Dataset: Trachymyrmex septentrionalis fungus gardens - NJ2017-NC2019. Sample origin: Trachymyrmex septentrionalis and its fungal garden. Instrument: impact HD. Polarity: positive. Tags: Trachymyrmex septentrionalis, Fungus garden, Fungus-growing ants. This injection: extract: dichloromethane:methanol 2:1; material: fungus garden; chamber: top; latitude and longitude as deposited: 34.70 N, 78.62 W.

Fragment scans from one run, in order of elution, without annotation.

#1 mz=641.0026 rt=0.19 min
   ProductMz    intensity
-------------------------
    540.0037           13
    602.0251          100
    603.0208           15

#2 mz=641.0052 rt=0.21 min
   ProductMz    intensity
-------------------------
    582.0191           12
    602.0244          100
    622.0262           14

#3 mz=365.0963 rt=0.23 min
   ProductMz    intensity
-------------------------
    175.0332            2
    185.0215            1
    187.0353           10
    203.0319           44
    204.0343            2
    327.1019            2
    365.0957          100

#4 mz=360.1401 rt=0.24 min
   ProductMz    intensity
-------------------------
     80.9964            6
     84.9927          100
     96.9947           40
     99.0116           11
    108.9960           26
    115.0079           12
    127.0097           84
    145.0224           95
    163.0352           23
    205.0479            8

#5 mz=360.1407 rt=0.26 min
   ProductMz    intensity
-------------------------
     68.9943            8
     84.9926          100
     91.0044            7
     96.9944           36
     99.0110            9
    108.9968           22
    115.0079           10
    127.0098           63
    145.0227           71
    163.0352           18

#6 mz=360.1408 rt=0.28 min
   ProductMz    intensity
-------------------------
     84.9925          100
     91.0043            8
     96.9946           34
     99.0107            9
    108.9960           22
    115.0072           11
    127.0096           55
    145.0222           45
    163.0353           15
    181.9860            6

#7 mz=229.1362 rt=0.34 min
   ProductMz    intensity
-------------------------
     70.0260           14
     96.0476            5
    114.0242           11
    114.0610            7
    124.0463            5
    126.0617            4
    142.0593          100
    143.0616            6
    229.1366           84

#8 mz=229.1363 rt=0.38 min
   ProductMz    intensity
-------------------------
     70.0265           23
     84.0446            7
     96.0460            7
    114.0243           10
    114.0597            7
    124.0453            4
    126.0657            3
    142.0590           91
    143.0609            8
    229.1368          100

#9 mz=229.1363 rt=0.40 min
   ProductMz    intensity
-------------------------
     70.0265           18
     96.0472            6
     98.0270            4
    114.0249            9
    124.0460            3
    142.0589          100
    143.0622            6
    170.0563            5
    229.1363           86

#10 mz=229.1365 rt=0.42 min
   ProductMz    intensity
-------------------------
     70.0266           26
     96.0472            8
    114.0237            5
    114.0592            6
    116.0397            5
    124.0463            6
    142.0591          100
    143.0628            7
    170.0575            6
    229.1364           91

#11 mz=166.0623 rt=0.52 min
   ProductMz    intensity
-------------------------
     77.0011            3
     79.0179            5
     91.0199            8
     93.0351            6
    103.0216           77
    104.0244            7
    120.0504          100
    121.0546           11

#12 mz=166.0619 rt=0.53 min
   ProductMz    intensity
-------------------------
     77.0019            4
     79.0177            4
     91.0196           11
     93.0353            9
    103.0212           96
    104.0254            7
    120.0506          100
    121.0533            7

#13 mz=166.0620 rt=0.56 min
   ProductMz    intensity
-------------------------
     77.0013            5
     79.0167            5
     91.0195           10
     93.0352            9
     95.0151            3
    103.0214           91
    104.0254            6
    120.0505          100
    121.0539            8

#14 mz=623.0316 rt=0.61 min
   ProductMz    intensity
-------------------------
    331.9424           12
    393.9637           23
    413.9710           13
    415.9660           13
    455.9821           19
    475.9890           20
    477.9850           39
    540.0041           89
    558.0143           30
    623.0313          100

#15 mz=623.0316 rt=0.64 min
   ProductMz    intensity
-------------------------
    331.9432           10
    393.9627           24
    413.9698           13
    415.9659           13
    455.9818           19
    475.9892           22
    477.9854           35
    540.0041           92
    558.0142           28
    623.0316          100

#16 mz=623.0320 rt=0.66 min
   ProductMz    intensity
-------------------------
    331.9424           13
    393.9630           22
    413.9699           16
    415.9663           13
    455.9820           21
    475.9891           23
    477.9849           39
    540.0040           94
    558.0140           32
    623.0318          100

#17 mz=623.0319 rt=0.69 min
   ProductMz    intensity
-------------------------
    331.9432           10
    393.9632           21
    413.9701           12
    415.9661           11
    455.9827           19
    475.9885           22
    477.9851           38
    540.0040           90
    558.0146           29
    623.0319          100

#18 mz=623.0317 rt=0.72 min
   ProductMz    intensity
-------------------------
    393.9626           20
    413.9700           13
    415.9647           12
    455.9822           16
    475.9895           20
    477.9844           33
    540.0037           88
    541.0055           10
    558.0150           29
    623.0319          100

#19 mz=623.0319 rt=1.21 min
   ProductMz    intensity
-------------------------
    331.9424           12
    393.9633           21
    413.9700           15
    415.9659           14
    455.9818           19
    475.9886           22
    477.9851           39
    540.0035           95
    558.0148           30
    623.0312          100

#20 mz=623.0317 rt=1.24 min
   ProductMz    intensity
-------------------------
    331.9436           10
    393.9630           18
    413.9706           12
    415.9660           12
    455.9827           16
    475.9898           18
    477.9849           32
    540.0041           80
    558.0143           26
    623.0317          100

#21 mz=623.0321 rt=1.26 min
   ProductMz    intensity
-------------------------
    331.9433           11
    393.9626           22
    413.9704           12
    415.9657           12
    455.9827           16
    475.9893           21
    477.9845           36
    540.0037           84
    558.0153           29
    623.0315          100

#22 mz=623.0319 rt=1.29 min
   ProductMz    intensity
-------------------------
    331.9417           11
    393.9628           21
    413.9705           13
    415.9662           12
    455.9837           18
    475.9891           18
    477.9851           34
    540.0039           85
    558.0142           30
    623.0320          100

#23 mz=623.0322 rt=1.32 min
   ProductMz    intensity
-------------------------
    331.9434           10
    393.9629           20
    413.9696           14
    415.9663           13
    455.9827           16
    475.9893           20
    477.9849           34
    540.0035           93
    558.0144           30
    623.0317          100

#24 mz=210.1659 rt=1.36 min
   ProductMz    intensity
-------------------------
     91.0192            3
    131.0561            3
    165.0628            3
    192.1537           12
    210.1645          100

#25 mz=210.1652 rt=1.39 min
   ProductMz    intensity
-------------------------
    147.0550            4
    192.1531           18
    210.1659          100

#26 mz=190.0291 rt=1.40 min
   ProductMz    intensity
-------------------------
     89.0033            8
    116.0194           38
    144.0182           30
    162.0300          100
    163.0315            4

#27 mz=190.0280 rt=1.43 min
   ProductMz    intensity
-------------------------
     89.0033            9
    116.0184           33
    144.0172           37
    162.0300          100
    163.0333           11

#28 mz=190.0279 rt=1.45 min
   ProductMz    intensity
-------------------------
     89.0032           10
    116.0186           34
    144.0173           39
    162.0300          100
    163.0332            9

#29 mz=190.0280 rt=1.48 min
   ProductMz    intensity
-------------------------
     89.0035           10
    116.0186           35
    144.0175           37
    145.0208            3
    162.0302          100
    163.0333            9

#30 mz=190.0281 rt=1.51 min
   ProductMz    intensity
-------------------------
     89.0031           10
    116.0186           32
    144.0173           37
    145.0210            4
    162.0302          100
    163.0332            8
